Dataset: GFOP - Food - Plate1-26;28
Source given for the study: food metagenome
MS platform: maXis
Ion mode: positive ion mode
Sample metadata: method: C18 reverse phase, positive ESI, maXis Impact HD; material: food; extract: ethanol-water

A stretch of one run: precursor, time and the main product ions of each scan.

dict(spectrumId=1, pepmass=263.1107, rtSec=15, data=[(90.051,10.8),(112.898,6.0),(122.068,4.1),(124.091,4.4),(132.077,100.0),(136.050,15.8),(152.021,47.9),(154.058,4.7),(192.073,6.5),(263.110,14.7)])

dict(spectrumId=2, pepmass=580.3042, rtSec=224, data=[(70.066,17.4),(123.045,10.6),(136.076,54.2),(165.055,40.0),(166.060,10.8),(169.133,10.7),(182.081,59.0),(183.149,34.6),(187.143,100.0),(188.146,14.5),(211.144,11.4),(215.138,22.3),(235.118,29.8),(330.698,10.3),(449.214,12.9),(451.737,10.2),(454.269,21.0),(495.255,10.9),(565.285,14.9),(565.787,15.0),(574.290,21.9),(574.795,14.7)])

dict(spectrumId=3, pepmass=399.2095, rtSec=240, data=[(261.128,52.7),(305.153,53.4),(349.185,81.7),(361.185,58.8),(396.196,66.9),(396.697,100.0)])

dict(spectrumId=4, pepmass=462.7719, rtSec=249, data=[(87.043,17.7),(89.062,81.6),(101.059,15.0),(110.071,22.3),(129.102,22.3),(133.085,100.0),(145.087,25.4),(177.111,57.6),(197.132,15.5),(217.105,16.1),(261.133,31.6),(305.160,42.1),(317.158,29.7),(349.177,77.3),(361.178,28.9),(393.208,72.2),(405.209,22.5),(426.217,15.9),(437.235,64.3),(440.228,20.2),(441.226,24.1),(449.226,29.5)])

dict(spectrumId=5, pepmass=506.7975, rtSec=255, data=[(87.047,13.6),(89.060,47.6),(110.070,13.6),(129.105,29.7),(133.086,100.0),(177.112,51.7),(221.139,16.0),(261.131,22.2),(305.155,20.4),(349.187,45.0),(361.184,14.0),(393.212,34.7),(405.211,23.2),(406.213,22.5),(437.241,38.4),(438.243,13.3),(449.239,29.1),(481.259,49.5),(493.257,31.2)])

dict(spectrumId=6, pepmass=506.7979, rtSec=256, data=[(89.060,74.6),(120.082,21.8),(133.086,100.0),(177.110,36.2),(349.189,25.7),(361.189,22.9),(393.208,30.7),(437.235,52.2),(438.237,21.5),(481.263,23.2),(493.262,26.0)])

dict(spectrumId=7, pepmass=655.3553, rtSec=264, data=[(89.060,9.3),(133.085,24.1),(134.092,4.8),(155.071,6.6),(177.110,9.1),(199.096,5.6),(217.105,6.1),(261.128,7.2),(287.141,5.6),(349.184,7.2),(375.204,5.4),(393.209,15.9),(437.244,7.0),(481.264,8.3),(525.286,5.9),(652.340,21.5),(652.847,17.6),(653.352,13.4),(655.349,100.0)])

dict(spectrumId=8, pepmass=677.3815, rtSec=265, data=[(89.060,41.2),(111.043,10.4),(133.085,53.8),(243.118,20.5),(261.131,13.3),(287.142,12.7),(305.159,18.5),(331.175,11.1),(349.185,21.7),(393.210,30.9),(437.239,33.3),(481.263,41.9),(525.287,24.9),(674.354,100.0),(674.859,85.4),(675.360,50.3),(675.866,21.3)])

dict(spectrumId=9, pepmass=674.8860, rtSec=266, data=[(89.060,51.9),(133.086,100.0),(137.058,12.6),(177.112,34.6),(195.121,20.0),(199.096,15.9),(239.148,15.8),(243.119,13.7),(305.161,13.5),(331.169,15.2),(349.181,22.0),(437.235,22.2),(481.266,19.9),(526.301,12.4)])

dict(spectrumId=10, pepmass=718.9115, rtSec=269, data=[(89.060,74.3),(111.047,11.7),(131.071,11.2),(133.086,100.0),(175.097,13.5),(177.113,59.3),(178.115,9.3),(195.122,13.4),(217.106,11.2),(221.139,11.5),(239.150,14.4),(261.136,15.5),(287.149,14.9),(305.160,16.2),(327.201,10.1),(331.174,10.9),(349.181,19.8),(393.212,30.9),(437.235,25.2),(481.263,33.6),(482.262,9.9),(525.290,28.9)])

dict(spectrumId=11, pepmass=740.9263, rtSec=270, data=[(87.046,17.2),(89.060,39.1),(133.086,100.0),(137.062,13.8),(155.069,16.2),(161.132,11.4),(177.114,51.2),(221.137,11.8),(243.119,14.8),(255.210,25.3),(261.130,22.8),(283.170,12.8),(287.150,14.7),(305.155,13.6),(349.188,17.0),(393.211,35.8),(419.232,13.3),(435.276,23.5),(437.239,29.1),(481.265,22.7),(525.290,33.3),(579.385,13.5)])

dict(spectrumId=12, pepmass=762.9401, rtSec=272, data=[(89.061,64.6),(111.046,15.2),(131.068,16.1),(133.086,100.0),(137.061,11.5),(155.071,26.5),(175.097,12.2),(177.110,56.3),(261.130,9.9),(287.149,10.5),(305.158,24.3),(331.174,15.9),(349.181,13.9),(375.204,9.9),(393.211,14.1),(419.230,20.4),(437.231,22.7),(481.265,24.7),(525.289,21.8),(569.309,10.7)])

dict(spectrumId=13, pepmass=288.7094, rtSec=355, data=[(135.044,100.0),(136.045,8.8),(138.057,3.8),(138.092,30.8),(153.113,4.1)])

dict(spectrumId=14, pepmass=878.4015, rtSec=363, data=[(308.126,100.0),(309.129,18.8),(310.132,2.4),(326.137,12.2),(327.140,2.7)])

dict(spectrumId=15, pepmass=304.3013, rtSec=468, data=[(80.051,11.9),(304.301,100.0)])

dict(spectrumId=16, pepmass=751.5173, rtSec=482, data=[(133.086,13.4),(184.073,43.1),(283.265,23.3),(284.267,9.5),(359.257,10.1),(361.280,11.1),(609.537,9.4),(751.522,100.0)])

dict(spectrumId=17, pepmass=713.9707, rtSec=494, data=[(89.058,5.9),(133.087,9.3),(177.112,5.8),(184.071,14.7),(283.265,100.0),(284.265,6.5),(525.288,7.1)])

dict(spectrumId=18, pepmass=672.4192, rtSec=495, data=[(133.086,9.5),(144.074,3.3),(177.113,2.4),(184.073,8.3),(283.264,60.2),(284.267,13.8),(437.237,3.6),(481.264,2.5),(525.289,2.5),(569.313,2.9),(669.415,5.9),(669.912,3.3),(670.414,2.0),(672.420,100.0)])

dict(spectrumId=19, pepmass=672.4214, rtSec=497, data=[(89.058,2.0),(133.085,4.3),(177.110,1.7),(184.069,1.7),(239.238,1.6),(283.217,1.3),(283.264,51.5),(284.269,13.7),(285.264,2.4),(437.242,1.2),(481.267,1.6),(525.295,3.0),(537.272,1.3),(543.391,1.2),(569.322,1.4),(669.411,3.4),(669.908,2.3),(670.413,2.2),(672.419,100.0)])

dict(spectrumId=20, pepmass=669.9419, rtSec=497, data=[(89.061,6.3),(133.086,9.1),(177.111,2.3),(283.264,100.0),(284.268,25.2),(285.269,2.7),(437.239,2.4),(481.260,3.5),(481.388,3.9),(482.263,2.1),(537.291,2.4),(569.321,3.2),(622.033,11.4)])

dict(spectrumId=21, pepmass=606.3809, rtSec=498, data=[(89.061,4.7),(133.086,3.9),(177.112,1.4),(283.264,51.4),(284.268,11.1),(437.231,1.4),(449.241,1.3),(481.263,1.8),(493.260,1.1),(525.283,1.1),(537.291,1.4),(581.324,1.5),(603.373,4.1),(603.873,3.4),(606.380,100.0)])

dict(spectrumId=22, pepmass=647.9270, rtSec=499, data=[(89.062,3.6),(109.103,2.7),(133.086,7.9),(177.113,4.4),(184.072,3.8),(239.238,2.1),(283.213,3.4),(283.263,100.0),(284.267,18.9),(437.241,4.0),(481.259,2.2),(493.270,2.2),(525.288,2.4),(537.288,2.3),(581.315,2.3)])

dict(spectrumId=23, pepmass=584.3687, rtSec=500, data=[(89.061,2.6),(133.087,5.9),(177.112,3.6),(239.237,1.4),(283.263,62.6),(284.269,14.6),(437.242,2.4),(481.258,1.6),(581.357,6.0),(581.862,2.8),(582.357,2.1),(584.367,100.0)])

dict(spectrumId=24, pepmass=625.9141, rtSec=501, data=[(89.061,2.3),(133.083,4.8),(177.112,2.6),(283.263,82.0),(284.267,15.6),(437.241,2.2),(475.995,2.5),(477.989,2.4),(478.990,3.1),(481.271,2.1),(540.011,5.5),(541.014,7.3),(559.021,2.8),(622.027,20.7),(623.035,100.0),(624.038,18.5)])

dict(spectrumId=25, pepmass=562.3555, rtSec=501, data=[(89.060,3.7),(109.101,1.3),(133.086,5.2),(134.089,1.4),(177.112,2.3),(283.263,63.2),(284.266,16.6),(285.273,3.3),(393.210,1.6),(449.232,1.5),(481.259,1.7),(559.344,5.7),(559.842,5.7),(562.353,100.0)])

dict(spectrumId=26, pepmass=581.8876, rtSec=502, data=[(89.061,3.6),(95.086,3.0),(133.087,5.2),(177.114,2.7),(283.263,100.0),(284.266,17.7),(393.208,2.7),(437.239,2.5),(493.251,2.4)])

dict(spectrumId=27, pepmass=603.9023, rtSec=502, data=[(71.088,2.1),(89.061,4.7),(123.116,2.2),(133.087,9.8),(177.112,3.9),(239.238,2.9),(283.264,100.0),(284.267,23.2)])

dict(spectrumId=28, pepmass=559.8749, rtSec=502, data=[(89.061,3.3),(133.086,11.6),(177.115,3.8),(239.238,3.4),(283.264,100.0),(284.266,17.9),(393.215,2.7),(537.327,2.1)])

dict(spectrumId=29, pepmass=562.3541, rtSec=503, data=[(89.059,2.9),(133.087,5.9),(177.116,2.2),(283.264,67.8),(284.267,13.4),(285.272,1.5),(429.201,1.4),(449.232,1.5),(559.345,7.1),(559.843,6.5),(560.349,1.8),(562.353,100.0)])

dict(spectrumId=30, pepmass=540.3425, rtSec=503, data=[(89.062,6.0),(123.116,2.8),(133.085,6.7),(177.115,4.7),(239.238,2.3),(283.264,100.0),(284.266,22.1),(365.183,2.0),(409.207,3.0),(437.236,2.7),(449.239,2.5),(515.319,2.4),(537.331,10.6),(537.835,5.1),(538.339,5.6),(540.338,99.1)])

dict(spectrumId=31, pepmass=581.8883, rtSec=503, data=[(89.061,5.3),(133.085,16.0),(177.112,3.4),(184.072,4.0),(239.237,2.9),(283.264,100.0),(284.266,25.7),(285.271,2.6),(333.195,2.5),(349.189,2.5),(449.244,2.3),(537.296,3.5)])

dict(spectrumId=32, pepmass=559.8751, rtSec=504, data=[(85.101,2.0),(89.060,6.3),(101.059,2.5),(133.084,6.6),(177.112,2.4),(239.243,3.4),(283.265,100.0),(284.267,21.0),(285.271,2.6),(449.239,2.9)])

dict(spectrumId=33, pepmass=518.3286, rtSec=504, data=[(89.060,4.8),(133.082,9.2),(184.073,21.8),(283.264,100.0),(284.266,27.0),(343.169,4.6),(515.319,19.1),(515.819,17.2),(516.325,4.8),(518.325,77.3)])

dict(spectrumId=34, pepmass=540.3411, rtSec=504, data=[(109.103,2.4),(133.086,4.9),(184.075,3.8),(283.263,87.3),(284.267,23.3),(285.274,3.5),(365.177,2.2),(537.335,6.2),(537.838,6.3),(538.335,3.7),(540.340,100.0)])

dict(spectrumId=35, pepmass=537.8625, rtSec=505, data=[(89.060,6.8),(133.086,11.2),(239.238,5.3),(283.265,100.0),(284.266,20.1)])

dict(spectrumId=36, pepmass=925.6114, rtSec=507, data=[(184.076,1.9),(283.263,5.3),(284.266,4.6),(627.543,3.5),(925.611,100.0)])

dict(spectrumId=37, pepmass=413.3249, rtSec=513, data=[(123.046,2.5),(135.044,27.4),(149.063,2.8),(175.078,2.6),(339.197,3.3),(411.274,3.5),(413.324,100.0)])

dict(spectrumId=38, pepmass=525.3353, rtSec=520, data=[(184.072,8.4),(283.265,29.1),(284.269,15.0),(522.325,5.2),(525.332,100.0)])

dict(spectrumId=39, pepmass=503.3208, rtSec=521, data=[(283.265,54.6),(284.272,9.1),(501.385,5.1),(503.321,100.0)])

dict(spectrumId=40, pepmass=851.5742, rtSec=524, data=[(177.112,0.7),(184.075,3.1),(283.265,6.2),(284.269,3.1),(285.272,1.7),(849.548,0.7),(851.574,100.0)])

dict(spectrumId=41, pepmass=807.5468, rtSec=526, data=[(133.086,0.8),(184.073,10.8),(185.078,0.5),(283.235,0.9),(283.265,4.7),(284.268,2.6),(285.271,1.1),(623.504,1.2),(805.527,1.0),(807.549,100.0)])

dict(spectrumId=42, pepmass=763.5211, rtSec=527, data=[(95.088,0.7),(184.074,5.5),(203.178,0.7),(265.251,0.5),(283.264,3.5),(284.267,2.9),(285.273,1.1),(330.284,0.6),(339.291,3.8),(340.298,0.7),(625.521,12.6),(626.523,3.3),(627.528,0.6),(763.521,100.0)])

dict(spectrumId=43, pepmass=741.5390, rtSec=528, data=[(109.104,4.2),(133.104,4.6),(184.073,33.6),(203.179,4.2),(204.185,4.0),(239.237,6.2),(283.264,84.1),(284.267,22.2),(313.276,43.1),(314.277,5.8),(330.275,4.4),(367.285,5.7),(558.486,4.2),(599.506,100.0),(600.447,4.9),(600.513,37.9),(601.513,16.7),(602.519,4.5),(603.532,8.5),(708.447,4.1),(738.494,5.0),(738.975,7.2)])

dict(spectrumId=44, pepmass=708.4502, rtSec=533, data=[(89.060,3.8),(184.073,15.5),(267.270,1.8),(311.296,32.5),(312.302,9.7),(642.400,2.6),(686.442,2.0),(708.448,100.0)])

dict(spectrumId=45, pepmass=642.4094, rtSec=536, data=[(89.059,1.6),(95.087,0.8),(133.087,2.0),(177.112,1.0),(267.272,0.8),(311.295,30.5),(312.300,7.4),(481.266,1.5),(639.901,1.5),(642.408,100.0)])

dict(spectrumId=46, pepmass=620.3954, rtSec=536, data=[(184.073,13.3),(289.943,3.6),(290.928,2.7),(311.295,35.7),(312.300,8.5),(331.954,6.6),(333.954,2.5),(351.962,4.2),(353.955,4.3),(373.964,2.8),(393.972,14.0),(413.977,5.0),(415.975,9.2),(455.990,11.1),(457.987,4.1),(475.996,14.8),(477.991,23.0),(540.009,63.5),(541.010,7.8),(558.020,20.6),(559.018,3.2),(620.396,100.0)])

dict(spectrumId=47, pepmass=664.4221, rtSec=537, data=[(133.082,2.2),(184.075,2.4),(311.294,27.2),(312.303,6.1),(576.863,1.6),(598.374,4.2),(598.887,1.8),(622.030,3.3),(661.416,1.3),(664.422,100.0)])

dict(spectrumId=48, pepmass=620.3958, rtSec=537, data=[(184.073,4.6),(269.939,3.2),(289.943,6.0),(290.926,3.8),(291.938,3.4),(311.297,35.6),(312.300,8.0),(331.955,7.8),(333.950,3.6),(351.962,8.6),(354.946,2.9),(393.972,14.8),(413.975,11.3),(415.973,14.8),(455.985,13.9),(457.986,4.5),(475.996,19.6),(477.993,28.9),(540.008,81.1),(541.010,7.3),(558.019,26.2),(620.394,100.0)])

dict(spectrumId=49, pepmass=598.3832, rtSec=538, data=[(89.062,1.7),(95.088,1.2),(133.088,3.6),(311.295,30.3),(312.298,8.9),(313.298,2.1),(437.240,0.8),(481.263,1.1),(493.258,1.3),(595.868,1.0),(598.382,100.0)])

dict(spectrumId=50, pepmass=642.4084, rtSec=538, data=[(261.135,1.6),(311.295,23.5),(312.301,8.8),(313.305,1.3),(349.181,1.3),(576.364,1.8),(576.871,1.2),(642.410,100.0)])

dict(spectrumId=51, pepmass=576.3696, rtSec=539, data=[(95.090,1.8),(109.103,2.2),(133.086,2.7),(177.109,1.5),(184.074,2.7),(311.296,38.5),(312.296,10.5),(573.431,1.4),(574.441,1.5),(576.370,100.0)])

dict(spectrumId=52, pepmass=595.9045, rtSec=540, data=[(95.085,4.6),(133.087,9.9),(311.296,100.0),(312.298,18.1)])

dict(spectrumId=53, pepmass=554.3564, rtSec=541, data=[(311.295,43.5),(312.303,17.3),(493.260,3.0),(551.347,4.0),(554.354,100.0)])

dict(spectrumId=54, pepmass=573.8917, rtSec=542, data=[(184.075,29.3),(311.296,100.0),(312.300,24.4)])

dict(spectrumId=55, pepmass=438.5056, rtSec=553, data=[(438.345,3.0),(438.386,3.4),(438.506,100.0)])

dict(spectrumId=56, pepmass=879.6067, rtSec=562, data=[(133.091,2.0),(176.092,2.9),(184.074,10.2),(220.037,1.8),(305.982,5.1),(311.297,6.5),(312.296,4.5),(577.524,8.1),(578.513,1.7),(603.534,9.8),(604.549,5.8),(605.546,2.6),(876.569,2.3),(877.606,3.6),(879.607,100.0)])

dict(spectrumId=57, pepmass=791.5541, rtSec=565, data=[(124.999,0.7),(146.983,0.8),(184.074,25.9),(185.075,1.6),(311.298,2.6),(312.298,4.7),(313.303,1.2),(603.544,0.9),(604.539,0.7),(605.555,1.6),(606.550,0.8),(651.541,1.6),(652.539,0.8),(729.488,0.6),(788.546,0.8),(788.611,1.7),(789.532,1.3),(789.621,1.0),(791.555,100.0)])

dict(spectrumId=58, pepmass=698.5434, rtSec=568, data=[(125.001,2.1),(184.074,100.0),(311.296,31.8),(312.299,6.3)])

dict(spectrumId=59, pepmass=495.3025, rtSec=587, data=[(184.074,0.7),(270.319,0.5),(362.200,0.5),(363.199,0.9),(495.303,100.0)])

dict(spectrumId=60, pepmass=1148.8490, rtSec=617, data=[(86.098,2.2),(146.983,6.5),(184.075,100.0),(185.078,5.6),(575.507,3.8),(597.491,9.0),(598.496,4.8),(721.484,17.2),(722.486,6.1),(723.489,2.4),(758.576,48.2),(759.577,25.2),(760.580,8.0),(780.557,74.0),(781.561,32.5),(782.565,8.3)])

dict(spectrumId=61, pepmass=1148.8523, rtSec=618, data=[(86.098,2.9),(146.982,8.7),(184.074,100.0),(185.077,6.0),(575.512,2.8),(597.490,8.8),(598.492,3.3),(721.484,17.5),(722.487,5.5),(758.576,43.3),(759.579,22.5),(760.583,6.1),(780.558,62.1),(781.560,29.2),(782.564,8.6)])

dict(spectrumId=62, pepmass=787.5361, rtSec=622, data=[(86.097,2.1),(146.983,2.4),(164.009,3.9),(184.074,100.0),(185.078,9.0),(186.080,2.9),(478.333,11.9),(479.337,2.3),(496.236,2.7),(502.332,15.1),(503.338,4.5),(575.505,3.8),(576.509,2.3),(601.519,2.0),(627.541,2.5),(649.520,5.9),(731.504,2.7),(747.503,2.2),(783.573,2.6),(784.586,3.7)])

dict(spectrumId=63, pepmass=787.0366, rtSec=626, data=[(120.967,2.8),(146.985,4.7),(164.009,5.8),(184.074,100.0),(185.077,9.5),(478.332,8.4),(479.337,2.7),(502.333,12.0),(503.337,3.1),(575.507,4.0),(600.501,3.2),(627.539,3.7),(649.521,10.5),(650.525,2.4),(724.485,2.2),(747.497,5.6),(783.575,6.2),(784.590,5.3),(785.518,6.2)])
